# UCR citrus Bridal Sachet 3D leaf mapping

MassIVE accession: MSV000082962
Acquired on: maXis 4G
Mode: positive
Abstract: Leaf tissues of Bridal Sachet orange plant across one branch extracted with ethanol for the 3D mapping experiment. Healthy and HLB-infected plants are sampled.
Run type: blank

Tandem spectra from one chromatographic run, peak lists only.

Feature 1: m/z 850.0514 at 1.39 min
176.991 / 651
212.914 / 619
216.925 / 586
291.927 / 554
328.968 / 1010
339.898 / 489
391.933 / 554
396.882 / 521
440.025 / 684
453.945 / 749
472.130 / 586
509.316 / 619
523.949 / 586
543.966 / 814
624.799 / 554
635.211 / 749
675.970 / 521
729.923 / 749
800.779 / 749
808.000 / 10000
808.999 / 1759
850.063 / 1564

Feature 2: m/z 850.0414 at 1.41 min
227.908 / 738
243.938 / 984
248.913 / 779
258.948 / 984
336.951 / 942
369.936 / 738
379.031 / 779
430.959 / 738
451.231 / 861
543.979 / 861
583.968 / 984
675.978 / 1598
677.973 / 984
703.144 / 984
714.838 / 861
720.241 / 820
740.247 / 1025
778.838 / 820
800.111 / 984
807.999 / 10000
808.053 / 2622
850.047 / 2050

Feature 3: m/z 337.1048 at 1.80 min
101.066 / 1160
107.070 / 1014
129.961 / 628
211.065 / 1014
229.974 / 1498
254.150 / 918
263.001 / 1014
275.909 / 1353
286.950 / 1256
294.943 / 1111
296.140 / 773
296.859 / 918
309.900 / 1111
314.931 / 918
324.893 / 531
329.915 / 1256
337.103 / 10000

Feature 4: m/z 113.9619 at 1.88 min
90.947 / 10000
108.956 / 6431
113.963 / 4856

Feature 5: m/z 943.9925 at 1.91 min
115.036 / 1483
252.135 / 975
282.931 / 847
475.743 / 805
532.708 / 593
542.776 / 678
572.860 / 847
609.656 / 805
621.690 / 805
664.969 / 593
719.369 / 720
722.803 / 890
734.512 / 678
737.782 / 1313
784.253 / 847
786.644 / 1144
832.670 / 847
842.717 / 635
854.854 / 678
940.841 / 763
941.018 / 635
943.993 / 10000

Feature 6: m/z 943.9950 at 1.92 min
201.074 / 614
439.910 / 758
467.396 / 722
482.794 / 541
539.851 / 722
598.692 / 794
693.723 / 975
712.109 / 578
714.617 / 469
728.712 / 830
734.871 / 614
741.318 / 469
741.957 / 614
751.889 / 505
753.128 / 722
773.621 / 686
805.026 / 614
808.931 / 722
822.572 / 650
872.426 / 686
940.981 / 830
943.989 / 10000

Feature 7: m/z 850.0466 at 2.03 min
171.995 / 558
182.970 / 558
246.924 / 558
254.963 / 585
267.923 / 532
373.006 / 532
392.046 / 718
409.942 / 532
441.835 / 612
451.958 / 798
452.730 / 532
529.318 / 638
657.718 / 558
660.736 / 638
668.797 / 692
675.990 / 612
696.768 / 665
709.643 / 558
792.513 / 585
793.916 / 905
807.996 / 10000
809.007 / 1489

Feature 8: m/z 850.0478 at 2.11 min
167.006 / 1226
181.080 / 1912
212.916 / 1372
225.930 / 931
232.910 / 931
236.956 / 1422
245.934 / 2549
297.928 / 931
319.925 / 1078
336.952 / 980
466.870 / 931
541.999 / 1569
543.960 / 2206
550.719 / 1030
616.967 / 1617
643.995 / 1569
646.417 / 1274
737.989 / 1814
807.552 / 980
808.001 / 10000
809.009 / 1471
810.001 / 1617

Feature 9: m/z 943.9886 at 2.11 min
156.989 / 845
242.958 / 1033
464.960 / 1409
616.226 / 939
637.742 / 516
721.847 / 610
727.651 / 563
736.263 / 845
747.796 / 563
754.787 / 986
763.566 / 892
792.924 / 516
793.716 / 1033
807.815 / 563
828.912 / 1033
897.529 / 1033
901.987 / 1080
940.978 / 1033
941.552 / 1925
943.995 / 10000

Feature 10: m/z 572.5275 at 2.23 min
128.968 / 766
247.929 / 806
277.071 / 968
390.435 / 726
396.896 / 766
416.986 / 1210
419.832 / 847
419.908 / 1129
427.063 / 484
479.855 / 1008
526.460 / 1492
526.507 / 10000
526.784 / 1331
526.995 / 1089
535.069 / 968
536.991 / 1169

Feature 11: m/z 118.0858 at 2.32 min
74.952 / 995
118.083 / 10000

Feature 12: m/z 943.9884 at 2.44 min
266.906 / 728
281.163 / 1046
302.923 / 909
457.800 / 1091
466.680 / 773
490.919 / 864
604.808 / 773
635.975 / 728
646.678 / 1227
661.928 / 818
705.855 / 864
708.674 / 1318
755.695 / 773
757.744 / 818
770.953 / 864
800.948 / 773
850.181 / 1364
862.795 / 818
880.657 / 1091
894.301 / 818
926.433 / 1500
943.992 / 10000
